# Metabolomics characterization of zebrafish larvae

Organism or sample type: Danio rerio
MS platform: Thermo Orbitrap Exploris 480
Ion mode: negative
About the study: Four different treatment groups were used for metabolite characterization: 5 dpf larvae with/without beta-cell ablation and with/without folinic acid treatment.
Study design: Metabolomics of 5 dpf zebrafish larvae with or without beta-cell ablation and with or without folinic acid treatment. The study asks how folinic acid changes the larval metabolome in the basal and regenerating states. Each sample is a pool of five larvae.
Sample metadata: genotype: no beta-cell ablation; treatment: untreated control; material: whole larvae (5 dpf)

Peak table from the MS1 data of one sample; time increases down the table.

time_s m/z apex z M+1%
449 445.098 2.1e5 - -
449 115.040 1.9e5 - -
449 166.995 1.9e5 - -
449 291.986 1.8e5 - -
449 175.946 1.7e5 - -
449 191.067 1.7e5 - -
449 393.490 1.6e5 - -
449 709.122 1.5e5 - -
449 272.110 1.4e5 - -
449 280.950 1.2e5 - -
449 283.264 1.1e5 - -
449 342.070 8.5e4 - -
449 281.448 8.3e4 - -
449 252.924 7.9e4 - -
450 311.080 6.4e5 - -
450 319.091 5.2e5 - -
450 201.026 5.1e5 - -
450 312.083 4.6e5 - -
450 445.053 4.3e5 - -
450 196.994 3.4e5 - -
450 172.958 2.8e5 - -
450 165.040 2.5e5 - -
450 312.579 2.5e5 - -
450 569.551 2.1e5 - -
450 202.120 2.0e5 - -
450 310.578 2.0e5 - -
450 171.030 1.9e5 - -
450 147.030 1.9e5 - -
450 87.009 1.8e5 - -
450 252.992 1.6e5 - -
450 187.010 1.5e5 - -
450 337.055 1.2e5 - -
450 303.458 1.1e5 - -
450 478.004 9.4e4 - -
450 283.105 5.8e4 - -
451 582.576 1.5e5 - -
451 119.017 1.4e5 - -
451 129.019 1.1e5 - -
451 115.004 9.2e4 - -
451 304.061 7.5e4 - -
451 212.085 3.6e5 - -
451 623.166 2.3e5 - -
451 316.053 1.8e5 - -
451 135.030 1.7e5 - -
451 310.003 1.7e5 - -
451 307.999 1.7e5 - -
451 373.102 1.5e5 - -
451 735.171 1.3e5 - -
451 234.914 1.2e5 - -
451 272.089 1.2e5 - -
451 634.185 1.0e5 - -
451 255.039 9.8e4 - -
451 70.800 9.5e4 - -
451 285.113 8.9e4 - -
451 374.132 7.4e4 - -
452 111.009 5.7e5 - -
452 240.977 4.1e5 - -
452 300.950 3.9e5 2 19
452 635.188 3.4e5 - -
452 269.089 3.0e5 - -
452 202.987 2.1e5 - -
452 659.027 1.9e5 - -
452 91.044 1.5e5 - -
452 346.054 1.4e5 - -
452 163.025 1.3e5 - -
452 333.029 1.2e5 - -
452 248.023 1.2e5 - -
452 265.075 1.1e5 - -
452 505.460 1.1e5 - -
452 205.035 1.0e5 - -
452 347.121 1.0e5 - -
452 358.084 9.8e4 - -
452 413.016 9.5e4 - -
452 196.073 8.4e4 - -
452 105.019 8.0e4 - -
452 85.030 7.9e4 - -
452 527.971 7.2e4 - -
453 886.133 4.6e5 - -
453 886.057 4.1e5 - -
453 251.962 4.0e5 2 28
453 350.107 3.8e5 - -
453 159.077 3.0e5 - -
453 886.211 2.6e5 - -
453 278.976 2.3e5 - -
453 281.972 2.3e5 - -
453 885.981 2.1e5 - -
453 258.075 1.9e5 - -
453 169.995 1.8e5 - -
453 492.982 1.7e5 - -
453 886.288 1.6e5 - -
453 885.827 1.2e5 - -
453 564.952 1.2e5 - -
453 306.462 1.1e5 - -
453 165.085 9.4e4 - -
453 99.009 9.3e4 - -
453 146.082 8.3e4 - -
453 203.023 7.2e4 - -
453 289.961 7.1e4 - -
453 233.155 6.5e4 - -
453 190.025 6.2e4 - -
453 757.005 5.8e4 - -
453 189.052 3.7e5 - -
453 271.070 2.6e5 1 31
453 321.060 2.2e5 - -
453 220.119 2.0e5 - -
453 265.068 2.0e5 - -
453 203.104 1.7e5 - -
453 274.464 1.5e5 - -
453 166.095 1.2e5 - -
453 246.489 1.1e5 - -
453 261.132 1.1e5 - -
453 329.010 1.1e5 - -
453 337.083 1.0e5 - -
453 349.104 9.2e4 - -
453 121.016 8.1e4 - -
453 317.110 7.9e4 - -
453 188.035 7.2e4 - -
454 121.033 1.8e5 - -
454 886.366 1.5e5 - -
454 206.103 1.2e5 - -
454 256.902 1.2e5 - -
454 257.474 1.1e5 - -
454 356.099 7.9e4 - -
454 288.051 7.8e4 - -
454 359.109 7.2e4 - -
454 255.059 7.0e4 - -
454 265.995 7.0e4 - -
454 418.584 6.8e4 - -
454 502.989 6.1e4 - -
454 131.059 6.1e4 - -
454 355.088 5.6e4 - -
455 287.125 5.6e5 1 16
455 402.011 3.6e5 - -
455 365.135 2.1e5 1 28
455 307.981 2.0e5 - -
455 281.480 2.0e5 2 45
455 149.072 1.3e5 - -
455 291.167 1.1e5 - -
455 212.065 8.6e4 - -
455 341.076 3.5e5 - -
455 120.032 2.7e5 - -
455 272.973 1.8e5 2 36
455 318.965 1.3e5 - -
455 240.485 6.9e4 - -
455 154.027 6.5e4 - -
456 486.221 1.7e5 - -
456 334.436 1.0e5 - -
457 237.989 5.8e5 - -
457 111.009 5.3e5 - -
457 810.309 1.6e5 2 137
457 217.989 1.3e5 - -
457 195.114 7.6e4 - -
457 281.031 7.1e4 - -
457 102.056 3.9e5 - -
457 216.028 2.4e5 - -
457 289.116 1.4e5 - -
457 320.462 1.4e5 - -
457 278.983 1.0e5 - -
457 226.128 7.5e4 - -
457 513.315 7.2e4 - -
457 302.482 6.8e4 - -
457 288.947 5.8e4 - -
458 442.017 5.1e5 1 15
458 271.473 3.9e5 2 23
458 537.002 2.7e5 - -
458 301.483 2.4e5 2 33
458 457.036 1.6e5 - -
458 117.046 1.4e5 - -
458 292.976 1.1e5 - -
458 260.488 7.3e4 - -
458 389.040 6.9e4 - -
458 272.472 5.7e4 - -
459 331.128 5.3e5 - -
459 102.056 5.2e5 - -
459 123.061 4.4e5 - -
459 375.153 2.5e5 1 15
459 397.115 1.7e5 1 19
459 102.020 1.3e5 - -
459 381.042 1.2e5 - -
459 308.991 1.1e5 - -
459 303.095 9.0e4 - -
459 452.049 8.7e4 - -
459 535.999 7.5e4 - -
459 294.476 6.8e4 - -
459 232.014 6.5e4 - -
459 216.036 5.9e4 - -
459 77.029 3.5e5 - -
459 136.024 1.2e5 - -
459 134.018 1.2e5 - -
459 170.013 9.5e4 - -
459 156.028 7.8e4 - -
459 199.021 7.1e4 - -
459 288.448 6.2e4 - -
460 439.097 5.2e5 1 17
460 196.036 4.3e5 - -
460 180.095 3.6e5 - -
460 189.088 3.4e5 - -
460 164.039 2.9e5 - -
460 173.009 2.9e5 - -
460 893.844 2.5e5 2 163
